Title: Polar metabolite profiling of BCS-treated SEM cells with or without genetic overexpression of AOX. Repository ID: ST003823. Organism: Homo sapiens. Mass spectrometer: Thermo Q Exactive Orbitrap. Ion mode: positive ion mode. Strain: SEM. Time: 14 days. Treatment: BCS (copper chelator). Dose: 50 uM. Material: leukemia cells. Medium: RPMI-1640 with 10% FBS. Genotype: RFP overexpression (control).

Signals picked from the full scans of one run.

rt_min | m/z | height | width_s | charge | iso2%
10.12 | 220.081 | 5.9e4 | 18 | - | -
10.12 | 219.056 | 4.1e4 | 17 | - | -
10.15 | 428.081 | 4.9e5 | 12 | 1 | -
10.15 | 296.096 | 4.7e5 | 7 | - | -
10.15 | 303.081 | 3.9e5 | 6 | - | -
10.15 | 250.092 | 3.5e5 | 13 | - | -
10.15 | 251.087 | 3.3e5 | 9 | - | -
10.15 | 139.123 | 3.3e5 | 526 | - | -
10.15 | 205.081 | 3.3e5 | 12 | - | -
10.15 | 295.112 | 3.1e5 | 18 | - | -
10.15 | 322.075 | 3.0e5 | 15 | - | -
10.15 | 164.102 | 2.7e5 | 9 | - | -
10.15 | 402.085 | 2.6e5 | 10 | - | -
10.15 | 384.075 | 2.4e5 | 12 | - | -
10.15 | 340.085 | 2.3e5 | 10 | - | -
10.15 | 324.091 | 2.2e5 | 15 | - | -
10.15 | 320.059 | 2.1e5 | 15 | - | -
10.15 | 320.072 | 2.0e5 | 12 | - | -
10.15 | 407.041 | 1.8e5 | 9 | - | -
10.15 | 319.075 | 1.6e5 | 19 | - | -
10.15 | 337.030 | 1.5e5 | 16 | - | -
10.15 | 181.083 | 1.4e5 | 9 | - | -
10.15 | 410.071 | 1.3e5 | 12 | - | -
10.15 | 289.054 | 1.3e5 | 21 | - | -
10.15 | 310.112 | 1.2e5 | 31 | - | -
10.15 | 164.055 | 1.1e5 | 13 | - | -
10.15 | 209.077 | 1.1e5 | 15 | - | -
10.15 | 157.013 | 1.1e5 | 10 | - | -
10.15 | 276.070 | 1.0e5 | 7 | - | -
10.15 | 203.066 | 9.4e4 | 18 | - | -
10.15 | 233.076 | 9.3e4 | 18 | - | -
10.15 | 622.026 | 8.8e4 | 7 | - | -
10.15 | 320.107 | 8.8e4 | 12 | - | -
10.15 | 184.142 | 8.5e4 | 9 | - | -
10.15 | 172.071 | 8.3e4 | 15 | - | -
10.15 | 234.108 | 8.3e4 | 13 | - | -
10.15 | 609.114 | 8.1e4 | 7 | - | -
10.15 | 294.081 | 7.9e4 | 16 | - | -
10.15 | 148.097 | 7.7e4 | 200 | - | -
10.15 | 427.085 | 7.6e4 | 18 | - | -
10.15 | 263.087 | 7.2e4 | 15 | - | -
10.15 | 253.066 | 7.2e4 | 24 | - | -
10.15 | 312.113 | 6.7e4 | 21 | - | -
10.15 | 237.196 | 6.4e4 | 27 | - | -
10.15 | 436.065 | 6.2e4 | 13 | - | -
10.15 | 280.161 | 5.7e4 | 87 | - | -
10.15 | 200.164 | 5.5e4 | 402 | - | -
10.15 | 172.096 | 5.4e4 | 247 | - | -
10.15 | 384.093 | 5.4e4 | 6 | - | -
10.15 | 89.034 | 5.3e4 | 85 | - | -
10.15 | 196.126 | 4.1e4 | 205 | - | -
10.15 | 430.116 | 4.0e4 | 9 | - | -
10.15 | 70.065 | 4.0e4 | 32 | - | -
10.15 | 177.054 | 3.7e4 | 71 | - | -
10.17 | 133.060 | 1.8e5 | 31 | - | -
10.17 | 414.058 | 1.8e5 | 19 | - | -
10.17 | 228.071 | 1.8e5 | 10 | - | -
10.17 | 276.118 | 1.7e5 | 26 | - | -
10.17 | 156.029 | 1.7e5 | 13 | - | -
10.17 | 178.070 | 1.5e5 | 12 | - | -
10.17 | 190.034 | 1.2e5 | 12 | - | -
10.17 | 431.070 | 1.1e5 | 12 | - | -
10.17 | 146.044 | 1.0e5 | 12 | - | -
10.17 | 132.029 | 1.0e5 | 12 | - | -
10.17 | 235.056 | 9.4e4 | 22 | - | -
10.17 | 225.071 | 9.0e4 | 13 | - | -
10.17 | 275.134 | 8.1e4 | 10 | - | -
10.17 | 160.060 | 7.9e4 | 39 | - | -
10.17 | 129.018 | 7.7e4 | 18 | - | -
10.17 | 450.004 | 6.9e4 | 12 | - | -
10.17 | 274.040 | 5.3e4 | 12 | - | -
10.17 | 72.044 | 5.2e4 | 18 | - | -
10.17 | 215.066 | 4.9e4 | 12 | - | -
10.17 | 159.157 | 4.8e4 | 18 | - | -
10.17 | 467.008 | 4.7e4 | 9 | - | -
10.17 | 647.454 | 4.6e4 | 61 | - | -
10.17 | 167.154 | 4.4e4 | 15 | - | -
10.17 | 176.055 | 4.3e4 | 10 | - | -
10.20 | 450.017 | 5.2e5 | 15 | 1 | -
10.20 | 208.044 | 2.8e5 | 18 | - | -
10.20 | 451.048 | 1.3e5 | 12 | - | -
10.20 | 433.037 | 1.2e5 | 12 | - | -
10.20 | 215.016 | 1.2e5 | 9 | - | -
10.20 | 128.034 | 1.2e5 | 16 | - | -
10.20 | 249.000 | 1.0e5 | 12 | - | -
10.20 | 338.340 | 1.0e5 | 16 | - | -
10.20 | 323.107 | 6.8e4 | 16 | - | -
10.20 | 459.027 | 6.3e4 | 7 | - | -
10.20 | 386.091 | 6.0e4 | 9 | - | -
10.20 | 465.990 | 5.6e4 | 6 | - | -
10.20 | 209.153 | 4.8e4 | 179 | - | -
10.20 | 230.174 | 4.4e4 | 81 | - | -
10.20 | 163.079 | 4.2e4 | 47 | - | -
10.20 | 451.117 | 4.1e4 | 9 | - | -
10.20 | 307.064 | 4.1e4 | 15 | - | -
10.20 | 293.195 | 4.0e4 | 463 | - | -
10.20 | 189.123 | 3.8e4 | 18 | - | -
10.22 | 446.092 | 2.6e5 | 12 | - | -
10.22 | 212.043 | 1.9e5 | 9 | - | -
10.22 | 206.065 | 1.3e5 | 30 | - | -
10.22 | 855.056 | 1.2e5 | 9 | - | -
10.22 | 642.028 | 1.2e5 | 12 | - | -
10.22 | 168.065 | 9.8e4 | 12 | - | -
10.22 | 325.041 | 9.8e4 | 10 | - | -
10.22 | 471.998 | 6.3e4 | 14 | - | -
10.22 | 269.210 | 5.9e4 | 196 | - | -
10.22 | 97.028 | 5.9e4 | 11 | - | -
10.22 | 315.057 | 5.6e4 | 9 | - | -
10.22 | 154.086 | 5.4e4 | 15 | - | -
10.22 | 169.035 | 5.3e4 | 9 | - | -
10.22 | 153.066 | 4.4e4 | 39 | - | -
10.25 | 191.066 | 4.5e5 | 15 | - | -
10.25 | 348.068 | 2.2e5 | 15 | - | -
10.25 | 293.097 | 1.9e5 | 17 | - | -
10.25 | 360.112 | 1.2e5 | 15 | - | -
10.25 | 256.029 | 9.5e4 | 18 | - | -
10.25 | 625.110 | 8.3e4 | 9 | - | -
10.25 | 422.034 | 8.3e4 | 11 | - | -
10.25 | 113.046 | 8.3e4 | 14 | - | -
10.25 | 506.012 | 8.1e4 | 14 | - | -
10.25 | 491.031 | 7.7e4 | 12 | - | -
10.25 | 660.039 | 6.9e4 | 10 | - | -
10.25 | 313.174 | 4.6e4 | 13 | - | -
10.25 | 171.101 | 3.8e4 | 24 | - | -
10.25 | 107.070 | 3.8e4 | 204 | - | -
10.27 | 298.077 | 4.6e5 | 11 | 1 | -
10.27 | 138.055 | 3.7e5 | 12 | - | -
10.27 | 260.052 | 2.0e5 | 11 | - | -
10.27 | 255.064 | 1.2e5 | 11 | - | -
10.27 | 405.007 | 9.2e4 | 11 | - | -
10.27 | 652.048 | 8.9e4 | 14 | - | -
10.27 | 162.112 | 4.2e4 | 21 | - | -
10.27 | 965.090 | 4.1e4 | 8 | - | -
10.27 | 152.070 | 3.5e4 | 58 | - | -
10.30 | 630.066 | 3.2e5 | 12 | 1 | -
10.30 | 365.067 | 2.5e5 | 18 | - | -
10.30 | 230.065 | 1.7e5 | 18 | - | -
10.30 | 152.056 | 9.3e4 | 14 | - | -
10.30 | 380.097 | 8.6e4 | 27 | - | -
10.30 | 224.017 | 6.4e4 | 18 | - | -
10.30 | 322.016 | 6.3e4 | 15 | - | -
10.30 | 368.080 | 6.2e4 | 17 | - | -
10.30 | 352.319 | 5.9e4 | 78 | - | -
10.30 | 325.075 | 5.0e4 | 14 | - | -
10.30 | 235.153 | 3.9e4 | 454 | - | -
10.32 | 615.148 | 1.8e5 | 11 | 1 | -
10.32 | 324.057 | 1.3e5 | 11 | - | -
10.32 | 236.998 | 5.5e4 | 24 | - | -
10.32 | 112.050 | 4.7e4 | 18 | - | -
10.32 | 314.084 | 4.7e4 | 9 | - | -
10.32 | 365.103 | 4.6e4 | 29 | - | -
10.32 | 722.504 | 3.6e4 | 116 | - | -
10.35 | 340.026 | 3.3e5 | 23 | 1 | -
10.35 | 255.008 | 1.3e5 | 23 | - | -
10.35 | 397.123 | 7.3e4 | 17 | - | -
10.35 | 174.998 | 5.6e4 | 27 | - | -
10.35 | 266.087 | 4.1e4 | 33 | - | -
10.35 | 377.164 | 3.7e4 | 24 | - | -
10.35 | 294.226 | 3.7e4 | 55 | - | -
10.37 | 284.196 | 9.1e4 | 38 | - | -
10.37 | 424.087 | 9.0e4 | 14 | - | -
10.37 | 263.049 | 4.5e4 | 9 | - | -
10.37 | 297.133 | 3.4e4 | 18 | - | -
10.40 | 88.112 | 2.3e5 | 99 | - | -
10.40 | 757.080 | 1.4e5 | 12 | 1 | -
10.40 | 249.045 | 1.2e5 | 11 | - | -
10.40 | 301.076 | 9.1e4 | 8 | - | -
10.42 | 231.011 | 4.0e5 | 12 | 1 | -
10.42 | 143.154 | 8.7e4 | 249 | - | -
10.42 | 252.992 | 7.0e4 | 12 | - | -
10.42 | 599.001 | 6.8e4 | 21 | - | -
10.42 | 431.382 | 4.9e4 | 192 | - | -
10.45 | 209.003 | 1.2e5 | 12 | - | -
10.45 | 235.092 | 9.0e4 | 15 | - | -
10.45 | 347.165 | 5.4e4 | 14 | - | -
10.45 | 401.058 | 4.7e4 | 9 | - | -
10.45 | 277.138 | 4.1e4 | 9 | - | -
10.45 | 165.051 | 3.7e4 | 17 | - | -
10.45 | 262.150 | 3.5e4 | 8 | - | -
10.47 | 132.065 | 4.7e5 | 6 | - | -
10.47 | 324.091 | 4.4e5 | 6 | - | -
10.47 | 275.087 | 3.9e5 | 6 | - | -
10.47 | 232.081 | 3.6e5 | 6 | - | -
10.47 | 296.096 | 3.3e5 | 6 | - | -
10.47 | 319.075 | 3.2e5 | 6 | - | -
10.47 | 258.109 | 3.1e5 | 6 | - | -
10.47 | 303.081 | 2.6e5 | 8 | - | -
10.47 | 260.076 | 2.5e5 | 6 | - | -
10.47 | 295.112 | 2.4e5 | 6 | - | -
10.47 | 247.092 | 2.2e5 | 8 | - | -
10.47 | 257.076 | 2.1e5 | 11 | - | -
10.47 | 322.075 | 2.1e5 | 6 | - | -
10.47 | 213.087 | 2.0e5 | 6 | - | -
10.47 | 259.092 | 1.8e5 | 11 | - | -
10.47 | 289.054 | 1.6e5 | 6 | - | -
10.47 | 154.074 | 1.5e5 | 8 | - | -
10.47 | 300.068 | 1.4e5 | 5 | - | -
10.47 | 430.089 | 1.4e5 | 8 | - | -
10.47 | 506.071 | 1.4e5 | 6 | - | -
10.47 | 288.070 | 1.2e5 | 6 | - | -
10.47 | 185.092 | 1.2e5 | 9 | - | -
10.47 | 350.070 | 8.1e4 | 35 | - | -
10.47 | 187.071 | 7.8e4 | 14 | - | -
10.47 | 204.050 | 6.7e4 | 12 | - | -
10.47 | 132.077 | 6.3e4 | 6 | - | -
10.47 | 141.066 | 5.3e4 | 47 | - | -
10.47 | 159.149 | 4.9e4 | 86 | - | -
10.47 | 602.953 | 3.7e4 | 20 | - | -
10.47 | 155.081 | 3.6e4 | 11 | - | -
10.47 | 128.107 | 3.4e4 | 454 | - | -
10.50 | 204.134 | 4.1e4 | 9 | - | -
10.53 | 597.998 | 2.5e5 | 23 | - | -
10.53 | 349.052 | 2.1e5 | 11 | - | -
10.53 | 232.140 | 1.2e5 | 14 | - | -
10.53 | 137.045 | 1.2e5 | 11 | - | -
10.53 | 241.985 | 6.8e4 | 17 | - | -
10.53 | 347.227 | 4.4e4 | 9 | - | -
10.55 | 164.008 | 3.2e5 | 12 | - | -
10.55 | 185.990 | 7.3e4 | 11 | - | -
10.55 | 371.034 | 5.6e4 | 9 | - | -
10.55 | 205.034 | 4.9e4 | 9 | - | -
10.55 | 221.003 | 3.9e4 | 14 | - | -
10.58 | 146.165 | 5.4e5 | 18 | 1 | -
10.58 | 129.138 | 1.5e5 | 17 | - | -
10.58 | 283.044 | 1.4e5 | 11 | - | -
10.58 | 305.026 | 7.8e4 | 9 | - | -
10.58 | 343.010 | 4.5e4 | 6 | - | -
10.58 | 569.052 | 4.5e4 | 15 | - | -
10.58 | 599.994 | 3.7e4 | 18 | - | -
10.60 | 220.003 | 1.2e5 | 18 | - | -
10.60 | 176.139 | 4.9e4 | 37 | - | -
10.60 | 157.080 | 4.4e4 | 37 | - | -
10.63 | 221.076 | 2.2e5 | 15 | - | -
10.63 | 89.107 | 1.2e5 | 24 | - | -
10.63 | 110.071 | 5.1e4 | 46 | - | -
10.63 | 147.091 | 3.4e4 | 44 | - | -
10.65 | 262.103 | 1.1e5 | 34 | 1 | -
10.65 | 70.065 | 4.2e4 | 15 | - | -
10.65 | 164.091 | 3.8e4 | 40 | - | -
10.68 | 214.032 | 2.3e5 | 15 | - | -
10.68 | 133.061 | 1.5e5 | 14 | - | -
10.68 | 245.112 | 1.1e5 | 9 | - | -
10.68 | 261.120 | 1.1e5 | 15 | - | -
10.68 | 170.057 | 8.7e4 | 17 | - | -
10.68 | 250.050 | 8.4e4 | 28 | - | -
10.68 | 319.159 | 7.6e4 | 11 | - | -
10.68 | 164.084 | 7.5e4 | 32 | - | -
10.68 | 297.002 | 5.1e4 | 9 | - | -
10.68 | 402.031 | 3.6e4 | 11 | - | -
10.68 | 385.001 | 3.5e4 | 12 | - | -
10.70 | 234.076 | 3.8e5 | 12 | - | -
10.70 | 335.072 | 3.7e5 | 11 | 1 | -
10.70 | 281.029 | 2.7e5 | 11 | - | -
10.70 | 248.087 | 2.2e5 | 11 | - | -
10.70 | 475.093 | 1.3e5 | 11 | 1 | -
10.70 | 357.054 | 1.2e5 | 9 | - | -
10.70 | 184.066 | 1.1e5 | 9 | - | -
10.70 | 314.074 | 1.0e5 | 11 | - | -
10.70 | 387.068 | 8.9e4 | 11 | - | -
10.70 | 305.108 | 4.5e4 | 8 | - | -
10.70 | 260.043 | 3.6e4 | 11 | - | -
10.70 | 248.016 | 3.4e4 | 17 | - | -
10.73 | 230.026 | 2.5e5 | 14 | - | -
10.73 | 290.145 | 1.9e5 | 11 | - | -
10.73 | 270.148 | 1.5e5 | 23 | - | -
10.73 | 391.099 | 1.4e5 | 11 | - | -
10.73 | 383.114 | 1.3e5 | 9 | - | -
10.73 | 354.037 | 1.3e5 | 14 | - | -
10.73 | 233.026 | 1.2e5 | 12 | - | -
10.73 | 386.094 | 9.5e4 | 9 | - | -
10.73 | 301.015 | 8.5e4 | 14 | - | -
10.73 | 246.000 | 7.5e4 | 15 | - | -
10.73 | 219.133 | 6.9e4 | 8 | - | -
10.73 | 386.144 | 6.5e4 | 6 | - | -
10.73 | 219.026 | 5.5e4 | 8 | - | -
10.73 | 225.070 | 4.4e4 | 9 | - | -
10.73 | 145.049 | 3.8e4 | 12 | - | -
10.73 | 308.089 | 3.6e4 | 15 | - | -
10.75 | 243.026 | 1.7e5 | 11 | - | -
10.75 | 283.018 | 1.5e5 | 11 | - | -
10.75 | 338.075 | 8.8e4 | 8 | - | -
10.75 | 285.093 | 7.3e4 | 20 | - | -
10.75 | 337.030 | 7.1e4 | 11 | - | -
10.75 | 198.097 | 5.9e4 | 9 | - | -
10.75 | 386.990 | 5.9e4 | 12 | - | -
10.75 | 365.008 | 5.4e4 | 9 | - | -
10.75 | 307.025 | 4.6e4 | 12 | - | -
10.75 | 218.065 | 3.6e4 | 23 | - | -
10.78 | 184.048 | 2.5e5 | 9 | - | -
10.78 | 347.056 | 7.7e4 | 23 | - | -
10.78 | 398.991 | 6.5e4 | 11 | - | -
10.81 | 299.036 | 2.1e5 | 11 | - | -
10.81 | 262.139 | 6.2e4 | 12 | - | -
10.81 | 315.010 | 5.7e4 | 9 | - | -
10.81 | 304.160 | 4.8e4 | 20 | - | -
10.83 | 142.948 | 9.7e4 | 18 | - | -
10.83 | 277.054 | 9.7e4 | 14 | - | -
10.86 | 322.111 | 7.8e4 | 11 | - | -
10.86 | 110.060 | 4.3e4 | 65 | - | -
10.88 | 389.128 | 6.6e4 | 12 | - | -
10.93 | 447.065 | 4.6e5 | 11 | 1 | -
10.93 | 324.057 | 2.0e5 | 11 | - | -
10.93 | 346.039 | 8.7e4 | 9 | - | -
10.93 | 469.047 | 5.1e4 | 11 | - | -
10.93 | 112.050 | 5.0e4 | 14 | - | -
10.98 | 252.992 | 4.3e5 | 15 | 1 | -
10.98 | 268.966 | 7.6e4 | 18 | - | -
10.98 | 414.949 | 6.6e4 | 14 | - | -
10.98 | 392.967 | 5.9e4 | 12 | - | -
10.98 | 196.982 | 4.6e4 | 14 | - | -
11.01 | 273.036 | 4.0e5 | 15 | - | -
11.01 | 181.008 | 2.5e5 | 18 | - | -
11.01 | 313.028 | 1.8e5 | 12 | - | -
11.01 | 482.995 | 1.1e5 | 12 | - | -
11.01 | 205.081 | 9.5e4 | 11 | - | -
11.01 | 468.998 | 8.0e4 | 11 | - | -
11.01 | 454.996 | 7.8e4 | 11 | - | -
11.01 | 165.051 | 7.3e4 | 20 | - | -
11.01 | 200.040 | 7.1e4 | 12 | - | -
11.01 | 461.000 | 5.5e4 | 11 | - | -
11.01 | 476.977 | 4.6e4 | 11 | - | -
11.01 | 173.055 | 3.7e4 | 20 | - | -
11.01 | 146.044 | 3.7e4 | 11 | - | -
11.03 | 246.984 | 3.2e5 | 11 | - | -
11.03 | 442.061 | 2.1e5 | 8 | - | -
11.03 | 447.016 | 1.6e5 | 9 | - | -
11.03 | 225.071 | 8.0e4 | 12 | - | -
11.03 | 190.034 | 7.8e4 | 12 | - | -
11.03 | 208.045 | 7.7e4 | 12 | - | -
11.03 | 135.040 | 6.2e4 | 17 | - | -
11.03 | 441.065 | 5.9e4 | 6 | - | -
11.03 | 291.047 | 5.1e4 | 8 | - | -
11.03 | 254.086 | 4.5e4 | 12 | - | -
11.03 | 446.020 | 4.4e4 | 6 | - | -
11.03 | 408.004 | 3.8e4 | 11 | - | -
11.03 | 494.088 | 3.8e4 | 44 | - | -
11.06 | 192.050 | 2.9e5 | 9 | - | -
11.06 | 133.061 | 2.1e5 | 6 | - | -
11.06 | 260.196 | 1.0e5 | 15 | - | -
11.06 | 164.128 | 7.9e4 | 40 | - | -
11.06 | 365.080 | 7.2e4 | 18 | - | -
11.06 | 462.991 | 6.9e4 | 9 | - | -
11.06 | 219.056 | 3.8e4 | 32 | - | -
11.06 | 212.105 | 3.4e4 | 20 | - | -
11.06 | 132.076 | 3.4e4 | 20 | - | -
11.06 | 336.089 | 3.4e4 | 8 | - | -
11.09 | 213.098 | 3.4e5 | 30 | - | -
11.09 | 589.041 | 1.4e5 | 14 | - | -
11.09 | 184.070 | 8.8e4 | 14 | - | -
11.09 | 489.083 | 6.2e4 | 15 | - | -
11.09 | 491.088 | 3.6e4 | 12 | - | -
11.09 | 212.086 | 3.4e4 | 12 | - | -
11.11 | 759.966 | 1.3e5 | 14 | 1 | -
11.14 | 584.086 | 4.5e5 | 11 | 1 | -
11.14 | 737.989 | 4.3e5 | 12 | 1 | 18
11.14 | 627.944 | 1.8e5 | 14 | 1 | -
11.14 | 753.961 | 8.3e4 | 9 | - | -
11.14 | 611.019 | 4.5e4 | 11 | - | -
11.14 | 212.084 | 3.8e4 | 38 | - | -
11.14 | 205.154 | 3.7e4 | 9 | - | -
11.16 | 422.034 | 4.0e5 | 14 | 1 | -
11.16 | 589.006 | 1.6e5 | 15 | 1 | -
11.16 | 191.066 | 1.2e5 | 27 | - | -
11.16 | 746.093 | 1.1e5 | 11 | - | -
11.16 | 567.966 | 1.1e5 | 15 | - | -
11.16 | 97.028 | 5.8e4 | 14 | - | -
11.16 | 567.058 | 5.4e4 | 9 | - | -
11.16 | 130.122 | 4.2e4 | 130 | - | -
11.16 | 214.099 | 3.7e4 | 24 | - | -
11.19 | 382.076 | 1.8e5 | 20 | - | -
11.19 | 551.951 | 1.1e5 | 15 | 1 | -
11.19 | 426.989 | 6.3e4 | 14 | - | -
11.19 | 545.957 | 5.1e4 | 14 | - | -
11.19 | 508.039 | 4.8e4 | 12 | - | -
11.19 | 381.080 | 4.4e4 | 15 | - | -
11.19 | 586.973 | 3.8e4 | 8 | - | -
11.21 | 546.998 | 8.5e4 | 15 | - | -
11.21 | 569.006 | 4.0e4 | 38 | - | -
11.21 | 337.018 | 3.8e4 | 20 | - | -
11.21 | 313.174 | 3.5e4 | 164 | - | -
11.24 | 277.102 | 4.7e5 | 6 | - | -
11.24 | 505.068 | 3.9e5 | 6 | - | -
11.24 | 278.086 | 3.6e5 | 8 | - | -
11.24 | 232.081 | 2.6e5 | 6 | - | -
11.24 | 132.065 | 2.5e5 | 8 | - | -
11.24 | 84.044 | 2.4e5 | 6 | - | -
11.24 | 258.109 | 2.4e5 | 6 | - | -
11.24 | 247.092 | 1.6e5 | 6 | - | -
11.24 | 348.068 | 1.5e5 | 24 | - | -
11.24 | 167.081 | 1.4e5 | 6 | - | -
11.24 | 133.060 | 1.3e5 | 6 | - | -
11.24 | 171.076 | 1.3e5 | 8 | - | -
11.24 | 296.096 | 1.2e5 | 8 | - | -
11.24 | 170.057 | 1.2e5 | 6 | - | -
11.24 | 250.092 | 1.1e5 | 6 | - | -
11.24 | 129.066 | 6.0e4 | 20 | - | -
11.24 | 164.143 | 4.1e4 | 170 | - | -
11.24 | 163.071 | 3.8e4 | 53 | - | -
11.24 | 399.142 | 3.4e4 | 35 | - | -
11.26 | 391.042 | 4.0e5 | 15 | 1 | -
